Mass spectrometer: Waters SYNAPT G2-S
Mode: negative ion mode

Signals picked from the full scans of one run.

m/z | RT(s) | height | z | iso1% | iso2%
446.904 | 18 | 3.8e2 | - | - | -
160.892 | 31 | 1.8e2 | - | - | -
145.061 | 42 | 8.0e2 | - | - | -
308.098 | 46 | 1.4e3 | - | - | -
220.890 | 46 | 9.5e2 | - | - | -
142.051 | 51 | 1.4e3 | - | - | -
115.004 | 51 | 1.1e3 | - | - | -
119.035 | 51 | 1.0e3 | - | - | -
218.013 | 51 | 7.1e2 | - | - | -
130.051 | 51 | 6.6e2 | - | - | -
293.935 | 54 | 1.2e3 | - | - | -
153.031 | 54 | 1.2e3 | - | - | -
141.019 | 54 | 1.1e3 | - | - | -
397.002 | 54 | 5.7e2 | - | - | -
253.918 | 59 | 9.9e2 | - | - | -
168.890 | 59 | 7.9e2 | - | - | -
152.895 | 59 | 7.3e2 | - | - | -
254.855 | 59 | 5.2e2 | - | - | -
367.033 | 59 | 3.7e2 | - | - | -
568.940 | 63 | 1.2e3 | - | - | -
199.941 | 63 | 1.0e3 | - | - | -
292.958 | 63 | 9.6e2 | - | - | -
173.093 | 63 | 6.9e2 | - | - | -
483.828 | 63 | 6.8e2 | - | - | -
289.936 | 63 | 6.6e2 | - | - | -
370.905 | 63 | 5.8e2 | - | - | -
463.102 | 63 | 5.4e2 | - | - | -
423.001 | 63 | 3.1e2 | - | - | -
213.002 | 66 | 1.2e3 | - | - | -
280.989 | 66 | 1.0e3 | - | - | -
248.968 | 66 | 1.0e3 | - | - | -
160.062 | 66 | 8.2e2 | - | - | -
270.959 | 66 | 6.3e2 | - | - | -
418.988 | 66 | 4.7e2 | - | - | -
180.912 | 66 | 4.6e2 | - | - | -
296.961 | 66 | 4.5e2 | - | - | -
296.930 | 71 | 8.8e2 | - | - | -
284.088 | 71 | 5.9e2 | - | - | -
324.930 | 71 | 5.0e2 | - | - | -
422.002 | 71 | 3.9e2 | - | - | -
